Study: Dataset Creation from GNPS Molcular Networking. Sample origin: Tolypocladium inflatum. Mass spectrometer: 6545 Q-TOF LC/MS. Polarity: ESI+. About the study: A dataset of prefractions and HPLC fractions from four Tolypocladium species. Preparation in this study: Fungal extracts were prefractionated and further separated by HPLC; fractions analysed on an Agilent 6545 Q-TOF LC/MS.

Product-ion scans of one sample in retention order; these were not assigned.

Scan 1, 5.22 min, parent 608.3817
(245.121, 71) (215.109, 43) (211.147, 26) (204.008, 44) (93.071, 37) (89.060, 100)

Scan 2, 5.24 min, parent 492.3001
(476.272, 42) (474.281, 18) (463.255, 20) (462.255, 20) (458.259, 35) (447.229, 24) (446.221, 34) (435.258, 21) (434.261, 32) (423.215, 23) (420.207, 23) (357.229, 20) (341.199, 24) (223.131, 20) (210.129, 18) (185.119, 17) (174.130, 20) (171.105, 56) (162.091, 53) (158.098, 100) (157.082, 21) (135.080, 20)

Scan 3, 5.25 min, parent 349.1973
(333.212, 38) (331.192, 58) (331.154, 41) (312.910, 43) (307.055, 66) (306.165, 70) (295.164, 85) (286.187, 82) (270.868, 70) (262.914, 41) (259.958, 39) (246.151, 78) (241.189, 47) (203.109, 44) (197.135, 40) (174.127, 44) (169.103, 98) (153.093, 44) (151.075, 48) (148.084, 44) (113.058, 100) (69.072, 71)

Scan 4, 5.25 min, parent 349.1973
(186.140, 39) (185.131, 21) (183.115, 13) (178.106, 4) (178.078, 78) (172.118, 54) (159.099, 26) (134.112, 2) (134.073, 81) (120.080, 30) (119.085, 85) (105.071, 100) (91.054, 72)

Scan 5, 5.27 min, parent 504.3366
(504.338, 100) (488.776, 7) (448.190, 6) (445.781, 4) (416.157, 1) (414.790, 6) (393.196, 5) (388.736, 1) (377.057, 8) (371.247, 3) (367.200, 1) (353.284, 2) (332.219, 17) (331.216, 35) (268.174, 4) (198.126, 12) (193.029, 2) (191.096, 1) (190.123, 8) (158.862, 3) (103.040, 5)

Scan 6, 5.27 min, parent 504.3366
(449.104, 8) (372.245, 8) (347.140, 23) (343.120, 5) (332.220, 41) (331.219, 91) (325.080, 2) (318.914, 7) (290.176, 10) (280.904, 10) (199.129, 17) (198.127, 100) (183.102, 17) (174.130, 9) (158.097, 3) (145.087, 18) (134.096, 19) (132.903, 11)

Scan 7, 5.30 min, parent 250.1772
(196.964, 5) (193.101, 25) (180.087, 74) (176.912, 78) (162.905, 43) (134.906, 27) (114.970, 98) (104.108, 55) (96.947, 100) (86.042, 16) (71.014, 77) (60.080, 57)

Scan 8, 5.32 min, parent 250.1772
(220.084, 7) (203.920, 31) (161.130, 23) (153.084, 100) (147.119, 75) (141.052, 5) (141.021, 74) (132.100, 17) (93.069, 39) (84.959, 31) (79.054, 77)

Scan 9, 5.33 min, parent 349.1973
(332.852, 25) (313.174, 30) (311.162, 22) (305.173, 82) (299.198, 27) (293.156, 53) (287.188, 17) (286.828, 24) (271.278, 30) (271.203, 76) (271.164, 30) (269.187, 41) (258.829, 31) (247.204, 47) (243.140, 61) (217.119, 55) (207.097, 52) (164.115, 45) (159.117, 100) (141.960, 46) (139.074, 21) (120.004, 42)

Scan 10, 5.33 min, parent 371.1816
(371.185, 100) (355.192, 7) (353.202, 52) (332.110, 27) (329.208, 8) (325.183, 12) (318.221, 5) (310.255, 5) (294.895, 15) (287.200, 9) (278.004, 10) (267.142, 32) (260.889, 4) (187.074, 7) (133.087, 50)

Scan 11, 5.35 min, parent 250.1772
(204.908, 12) (196.963, 46) (181.091, 57) (168.089, 7) (165.110, 5) (165.071, 100) (155.855, 48) (155.086, 11) (129.069, 18) (123.052, 48) (107.046, 65) (56.058, 51)

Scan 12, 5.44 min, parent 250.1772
(224.859, 3) (206.938, 14) (161.095, 30) (161.034, 32) (156.891, 15) (121.100, 52) (77.039, 100) (55.054, 78)

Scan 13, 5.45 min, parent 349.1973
(333.815, 42) (331.000, 59) (299.201, 41) (286.190, 35) (285.187, 53) (281.172, 69) (280.182, 20) (278.145, 22) (269.918, 47) (268.175, 68) (259.202, 45) (254.885, 75) (241.200, 47) (213.127, 29) (197.126, 58) (191.106, 69) (174.934, 24) (171.082, 71) (151.151, 40) (145.101, 38) (111.079, 100) (85.064, 32)

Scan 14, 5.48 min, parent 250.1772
(221.133, 40) (213.103, 76) (209.872, 55) (209.124, 67) (208.842, 100) (196.963, 32) (196.120, 6) (195.110, 55) (188.906, 83) (181.035, 4) (180.908, 43) (176.071, 54) (174.130, 26) (165.075, 55) (134.095, 41)

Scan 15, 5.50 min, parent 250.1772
(217.134, 52) (204.835, 17) (190.951, 3) (190.915, 72) (188.910, 74) (171.104, 21) (166.074, 17) (163.975, 26) (146.099, 100) (120.954, 42) (88.954, 52) (86.097, 48) (81.069, 50)

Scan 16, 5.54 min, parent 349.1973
(334.152, 17) (333.896, 34) (321.176, 50) (314.744, 19) (304.085, 22) (303.194, 12) (295.863, 25) (285.184, 55) (278.156, 25) (277.145, 22) (267.142, 26) (264.110, 56) (261.147, 41) (259.208, 30) (257.189, 46) (218.910, 33) (218.157, 41) (202.893, 14) (183.884, 13) (171.118, 48) (162.920, 38) (148.085, 100)

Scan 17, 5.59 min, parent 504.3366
(487.147, 3) (440.196, 2) (390.169, 3) (363.216, 3) (348.247, 18) (347.794, 3) (347.246, 23) (331.236, 5) (305.135, 4) (293.101, 3) (279.150, 4) (226.177, 4) (175.130, 10) (174.128, 100) (159.103, 4) (118.066, 6) (117.053, 3) (103.040, 7) (89.061, 13)

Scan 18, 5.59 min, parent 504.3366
(447.229, 11) (437.122, 9) (414.825, 3) (348.254, 4) (338.147, 4) (331.211, 7) (278.110, 11) (271.119, 7) (184.077, 4) (175.130, 62) (174.128, 100) (145.088, 10) (132.080, 18) (125.060, 7) (118.063, 9) (73.063, 5)

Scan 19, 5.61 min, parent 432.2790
(417.129, 13) (351.158, 9) (345.099, 5) (324.772, 7) (260.945, 34) (195.058, 14) (193.023, 31) (133.105, 9) (132.055, 29) (107.965, 19) (107.089, 40) (89.059, 100) (81.072, 4) (73.027, 32) (59.048, 47)

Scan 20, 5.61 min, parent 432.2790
(281.119, 28) (245.132, 58) (129.072, 18) (120.080, 12) (87.043, 42) (81.071, 100) (78.024, 20) (58.960, 12) (55.055, 95)

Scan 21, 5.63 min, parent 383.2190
(383.220, 100) (369.204, 10) (358.846, 20) (351.191, 10) (341.170, 25) (335.251, 3) (331.192, 11) (323.153, 6) (321.885, 5) (299.169, 22) (293.101, 28) (280.154, 14) (278.915, 2) (257.192, 3) (131.087, 14) (125.035, 9) (89.059, 10) (88.077, 12)

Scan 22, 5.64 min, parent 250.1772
(234.122, 69) (210.971, 100) (210.135, 31) (209.134, 25) (200.058, 63) (196.964, 10) (193.869, 5) (160.861, 75) (135.120, 45) (119.971, 26) (119.047, 69) (114.065, 51) (91.054, 17) (83.086, 68)

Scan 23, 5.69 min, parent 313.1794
(313.182, 56) (300.044, 19) (297.183, 12) (287.201, 21) (270.193, 15) (252.151, 11) (251.180, 22) (231.184, 11) (227.140, 32) (215.142, 30) (199.151, 23) (198.938, 14) (185.098, 29) (184.120, 11) (175.111, 22) (171.083, 27) (160.083, 21) (159.082, 100) (157.099, 14) (143.087, 12) (123.116, 17) (83.050, 15)

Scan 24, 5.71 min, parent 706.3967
(706.401, 100) (689.394, 8) (627.309, 5) (607.317, 7) (548.433, 1) (548.367, 21) (513.360, 3) (488.082, 9) (465.809, 12) (462.166, 6) (336.326, 10) (326.886, 6) (318.320, 13) (301.288, 6) (147.117, 19) (133.087, 15)

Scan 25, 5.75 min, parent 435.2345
(435.236, 100) (412.239, 6) (392.212, 6) (388.653, 14) (379.177, 11) (375.153, 12) (373.172, 9) (371.149, 5) (355.178, 9) (355.156, 21) (341.137, 20) (329.178, 4) (326.894, 10) (301.083, 9) (251.055, 2) (214.059, 15) (183.066, 23) (90.978, 23) (58.961, 22)

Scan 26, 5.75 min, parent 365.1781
(365.178, 100) (351.198, 3) (348.190, 4) (335.138, 2) (325.965, 3) (307.140, 2) (303.195, 9) (287.204, 4) (269.155, 3) (260.873, 2) (257.193, 2) (251.162, 3) (234.127, 4) (233.119, 5) (185.041, 2) (169.104, 3) (149.077, 3) (147.114, 4) (107.083, 2) (100.076, 5) (95.051, 2) (71.049, 7)

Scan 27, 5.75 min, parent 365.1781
(365.177, 30) (352.151, 41) (351.166, 10) (351.148, 7) (350.157, 15) (349.144, 19) (338.132, 13) (337.131, 62) (336.131, 19) (335.132, 89) (258.856, 7) (224.133, 11) (214.136, 16) (210.126, 27) (209.133, 30) (195.119, 12) (185.008, 11) (172.113, 37) (171.106, 17) (158.097, 100) (156.089, 12) (151.077, 16)

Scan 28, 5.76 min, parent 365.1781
(365.178, 100) (351.121, 2) (350.155, 1) (347.186, 10) (335.054, 2) (323.154, 4) (320.806, 4) (305.156, 3) (301.140, 3) (298.792, 3) (293.149, 1) (292.809, 3) (287.199, 3) (274.829, 4) (269.188, 5) (264.095, 4) (243.177, 3) (243.133, 2) (227.105, 5) (215.182, 2) (203.052, 4) (163.112, 2)

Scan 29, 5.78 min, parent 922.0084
(922.010, 100) (911.976, 5) (807.987, 10) (789.987, 40) (783.404, 7) (677.976, 25) (657.972, 12) (567.731, 6) (565.964, 29) (563.968, 9) (554.014, 6) (515.964, 8) (451.124, 15) (429.958, 4) (380.869, 5) (321.930, 8) (288.001, 13) (238.954, 18) (229.918, 4) (227.931, 6) (211.942, 8) (153.986, 14)

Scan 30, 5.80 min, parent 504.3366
(331.218, 5) (175.131, 15) (174.128, 100) (159.104, 3) (158.097, 3) (132.080, 13) (119.070, 3) (117.058, 2) (93.072, 3) (73.028, 2)

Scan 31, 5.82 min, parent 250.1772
(250.174, 52) (235.145, 10) (219.110, 60) (197.131, 58) (188.908, 26) (182.107, 6) (174.126, 15) (160.906, 66) (157.106, 9) (153.056, 35) (151.100, 34) (145.114, 11) (145.091, 100) (136.076, 42) (132.080, 21) (104.108, 40) (100.932, 63) (93.069, 61)

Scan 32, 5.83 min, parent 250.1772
(223.979, 13) (181.089, 23) (171.067, 13) (161.913, 58) (160.967, 2) (160.932, 52) (158.096, 15) (136.064, 72) (128.080, 9) (128.060, 100) (119.084, 37) (118.920, 62) (107.039, 80) (67.002, 77) (66.986, 29) (62.929, 23) (56.942, 22)

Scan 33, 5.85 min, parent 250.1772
(235.148, 65) (232.904, 90) (223.972, 19) (217.139, 47) (211.874, 100) (210.110, 22) (204.905, 92) (194.877, 7) (173.136, 35) (141.057, 8) (134.032, 80) (97.067, 8) (67.054, 59) (59.060, 36) (55.056, 47)

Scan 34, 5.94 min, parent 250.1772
(196.962, 19) (192.874, 52) (188.928, 18) (183.116, 6) (168.089, 13) (79.053, 52) (57.070, 100)

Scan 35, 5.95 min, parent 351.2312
(351.230, 53) (336.849, 10) (336.065, 9) (332.220, 14) (331.405, 5) (331.215, 100) (323.125, 19) (318.130, 18) (287.200, 13) (285.124, 16) (280.177, 13) (274.170, 11) (251.185, 8) (244.860, 22) (218.162, 24) (186.129, 49) (183.097, 21) (153.089, 8) (150.031, 7) (149.131, 32) (110.975, 28) (90.062, 15)

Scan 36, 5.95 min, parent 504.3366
(504.330, 5) (462.677, 13) (447.770, 6) (442.810, 4) (406.031, 5) (403.798, 5) (369.145, 4) (358.204, 4) (331.214, 6) (251.179, 3) (175.132, 19) (174.127, 100) (133.079, 3)

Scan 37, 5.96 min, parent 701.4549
(701.455, 100) (546.288, 28) (525.285, 5) (372.250, 72) (371.245, 36) (353.176, 28) (174.125, 29) (129.068, 16)

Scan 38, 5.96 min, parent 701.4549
(646.420, 11) (645.399, 13) (622.714, 7) (622.202, 5) (590.333, 4) (461.029, 9) (372.248, 64) (372.183, 4) (371.246, 100) (361.050, 5) (357.416, 8) (357.226, 15) (355.213, 33) (343.096, 9) (327.137, 32) (316.185, 7) (213.985, 12) (198.126, 14) (174.127, 10) (102.054, 18) (90.975, 9) (87.042, 19)

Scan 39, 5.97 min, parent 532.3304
(532.330, 100) (498.712, 2) (489.444, 4) (488.813, 2) (474.870, 10) (456.008, 2) (409.056, 3) (383.223, 3) (363.178, 2) (338.339, 9) (331.214, 15) (321.020, 5) (280.142, 9) (221.136, 7) (203.126, 15) (202.120, 26) (201.111, 5) (177.109, 12) (147.067, 2) (133.084, 9) (103.040, 20) (89.060, 11)

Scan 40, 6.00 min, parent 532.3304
(532.333, 56) (517.274, 10) (489.169, 16) (409.058, 34) (382.044, 9) (331.219, 26) (282.169, 16) (265.161, 31) (238.185, 23) (219.125, 9) (209.139, 9) (207.124, 12) (203.125, 54) (202.122, 100) (177.115, 14) (177.087, 20) (175.133, 36) (147.067, 42) (144.077, 24) (133.084, 47) (103.040, 85) (89.060, 92)

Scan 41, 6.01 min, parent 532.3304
(446.214, 10) (376.238, 20) (349.163, 11) (331.217, 16) (318.205, 46) (253.064, 54) (214.042, 39) (209.134, 34) (175.127, 12) (174.127, 100) (132.080, 72) (118.064, 50) (103.037, 59) (95.086, 30) (89.059, 30) (73.030, 7) (55.054, 2)

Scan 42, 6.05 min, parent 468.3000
(392.339, 2) (383.147, 4) (348.252, 4) (347.250, 3) (311.130, 6) (299.128, 3) (272.829, 5) (270.278, 2) (175.130, 17) (174.128, 100) (159.104, 10) (132.080, 10) (111.083, 7)

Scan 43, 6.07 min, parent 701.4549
(701.454, 100) (686.421, 1) (657.058, 5) (637.354, 8) (634.102, 5) (619.271, 3) (548.320, 7) (418.004, 9) (372.252, 7) (371.250, 26) (345.211, 5) (265.132, 3) (198.126, 3)

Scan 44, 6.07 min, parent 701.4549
(701.457, 37) (622.257, 8) (598.179, 9) (592.000, 6) (569.035, 22) (482.006, 4) (401.271, 7) (373.253, 19) (372.253, 44) (371.249, 100) (345.163, 11) (307.127, 12) (257.108, 24) (103.036, 28) (100.950, 12) (86.897, 5)

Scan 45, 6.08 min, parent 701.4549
(701.457, 20) (617.361, 7) (545.372, 21) (514.313, 14) (473.280, 6) (438.248, 6) (373.254, 23) (372.962, 3) (372.427, 10) (372.253, 86) (371.420, 5) (371.249, 100) (356.225, 13) (315.185, 6) (251.914, 2) (238.160, 10) (199.134, 22) (198.126, 45) (174.130, 9)

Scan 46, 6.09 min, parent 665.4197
(665.410, 4) (546.247, 3) (499.736, 4) (481.224, 4) (393.147, 2) (371.246, 10) (336.214, 25) (335.213, 100) (299.201, 2) (162.090, 5) (133.085, 7) (103.038, 7) (89.061, 9) (87.044, 6)

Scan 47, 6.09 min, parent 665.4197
(647.279, 8) (611.322, 6) (596.364, 10) (447.271, 4) (412.162, 6) (372.253, 19) (337.218, 19) (336.218, 22) (335.214, 100) (333.157, 9) (332.223, 9) (306.172, 10) (305.164, 10) (265.128, 11) (214.159, 5) (199.138, 10) (172.078, 9) (162.092, 66) (158.096, 8) (134.097, 17) (99.055, 4) (93.058, 5)

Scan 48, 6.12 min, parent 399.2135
(399.215, 100) (383.218, 2) (381.202, 19) (370.172, 4) (369.167, 9) (368.190, 5) (367.189, 26) (357.108, 4) (349.181, 4) (342.854, 11) (341.145, 1) (322.272, 4) (297.814, 8) (271.863, 1) (255.133, 2) (239.174, 8) (174.126, 8) (126.127, 5) (109.102, 6) (103.037, 17) (89.059, 20)

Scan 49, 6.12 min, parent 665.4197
(665.419, 100) (649.129, 2) (624.131, 2) (620.923, 2) (618.454, 4) (603.648, 4) (578.063, 8) (557.316, 8) (531.125, 8) (371.248, 23) (335.206, 3) (191.087, 7) (175.099, 11) (168.105, 4) (103.039, 6)

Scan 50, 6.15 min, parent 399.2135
(384.094, 3) (367.193, 38) (353.170, 38) (319.187, 69) (249.115, 84) (241.058, 15) (233.115, 13) (166.096, 6) (163.109, 41) (112.052, 43) (67.055, 74) (62.982, 100)

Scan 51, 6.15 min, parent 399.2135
(289.095, 46) (266.815, 83) (237.093, 24) (230.837, 91) (213.093, 28) (98.085, 100) (62.981, 62)

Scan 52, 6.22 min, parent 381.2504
(381.250, 100) (363.242, 28) (325.238, 4) (324.240, 4) (323.259, 11) (323.165, 2) (318.176, 3) (308.139, 16) (293.154, 4) (280.223, 13) (240.233, 33) (229.082, 10) (229.028, 9) (219.022, 5) (210.110, 7) (144.025, 20) (142.025, 40) (128.998, 10) (110.072, 9) (90.976, 29)

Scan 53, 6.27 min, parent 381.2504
(381.253, 37) (364.191, 70) (353.219, 30) (349.199, 11) (325.237, 13) (325.138, 39) (323.246, 100) (322.143, 41) (302.038, 21) (293.120, 45) (279.194, 32) (275.087, 18) (255.174, 24) (240.230, 22) (231.138, 38) (219.103, 18) (201.054, 24) (181.082, 32) (171.141, 19) (143.037, 31) (142.026, 41) (121.105, 16)

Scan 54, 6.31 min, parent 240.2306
(226.083, 11) (195.110, 14) (183.176, 16) (161.095, 26) (129.070, 34) (129.038, 18) (107.085, 100) (105.071, 35) (72.080, 55) (71.088, 13)

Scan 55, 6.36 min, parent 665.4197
(665.418, 100) (610.362, 23) (589.674, 26) (547.377, 41) (544.365, 3) (531.100, 17) (531.077, 43) (527.820, 67) (512.308, 18) (489.305, 20) (406.201, 42) (371.247, 83) (335.210, 22) (318.309, 9) (229.150, 30) (217.084, 48) (89.062, 9)

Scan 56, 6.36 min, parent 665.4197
(635.371, 31) (612.362, 15) (544.373, 17) (528.340, 31) (448.273, 94) (416.484, 28) (404.074, 23) (372.248, 44) (371.242, 48) (336.213, 39) (335.977, 16) (335.213, 27) (319.075, 17) (315.182, 26) (296.149, 26) (214.161, 55) (199.138, 23) (174.128, 42) (169.073, 23) (158.097, 61) (131.028, 100) (71.051, 32)

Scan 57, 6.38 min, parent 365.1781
(365.179, 35) (352.150, 17) (351.145, 11) (350.156, 16) (349.147, 19) (337.129, 55) (336.133, 18) (335.131, 100) (334.121, 13) (315.185, 10) (309.116, 6) (224.144, 9) (210.130, 8) (209.121, 10) (185.114, 9) (184.112, 10) (178.041, 9) (171.105, 28) (158.097, 40) (157.090, 35) (145.102, 13) (85.101, 7)

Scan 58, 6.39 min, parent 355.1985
(341.201, 22) (340.195, 9) (338.247, 57) (326.148, 28) (325.177, 15) (321.134, 16) (309.180, 11) (275.174, 15) (245.090, 32) (224.942, 25) (224.085, 30) (221.137, 27) (215.096, 10) (198.128, 100) (193.135, 31) (181.105, 23) (158.096, 20) (133.088, 20) (103.037, 8) (85.066, 39) (80.947, 29) (58.962, 43)

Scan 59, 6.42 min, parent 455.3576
(455.359, 100) (441.163, 3) (440.789, 4) (439.232, 3) (422.312, 5) (420.322, 6) (411.210, 13) (401.140, 11) (373.168, 6) (368.189, 12) (321.912, 10) (313.125, 7) (309.091, 2) (300.091, 1) (300.039, 24) (228.104, 1) (216.086, 8) (174.139, 14) (174.126, 30) (133.087, 16) (125.097, 6) (89.060, 11)

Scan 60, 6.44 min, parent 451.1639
(393.209, 68) (348.253, 6) (340.834, 24) (332.179, 11) (331.133, 20) (275.068, 57) (227.090, 11) (201.130, 33) (181.025, 16) (175.017, 58) (173.866, 26) (156.889, 17) (147.117, 87) (147.021, 39) (127.056, 19) (117.011, 100) (103.037, 49) (101.061, 34) (88.068, 13) (71.050, 86) (57.071, 30) (55.054, 40)

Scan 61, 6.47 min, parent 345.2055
(345.203, 55) (331.187, 37) (327.194, 90) (312.208, 60) (311.199, 56) (306.170, 37) (295.169, 42) (287.098, 67) (285.222, 39) (266.194, 35) (239.169, 62) (237.125, 61) (225.166, 39) (219.101, 42) (211.146, 93) (197.131, 100) (181.085, 78) (159.079, 96) (115.075, 69) (99.082, 88) (84.959, 51) (58.041, 64)

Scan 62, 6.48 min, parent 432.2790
(401.099, 45) (396.839, 21) (393.689, 55) (389.149, 30) (388.120, 42) (375.915, 60) (373.225, 70) (372.833, 33) (362.178, 55) (356.808, 25) (353.196, 34) (351.126, 22) (350.913, 32) (349.174, 26) (222.145, 57) (189.101, 98) (134.088, 56) (133.084, 96) (119.085, 100) (113.059, 31) (102.065, 83) (89.060, 36)

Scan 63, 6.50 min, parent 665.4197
(665.424, 57) (629.343, 4) (626.349, 8) (621.090, 5) (619.255, 4) (616.938, 5) (531.103, 15) (469.275, 2) (411.224, 10) (371.228, 4) (336.217, 17) (335.212, 100) (332.224, 4) (331.218, 12) (327.201, 5) (319.177, 3) (254.178, 7) (163.094, 8) (59.050, 8)
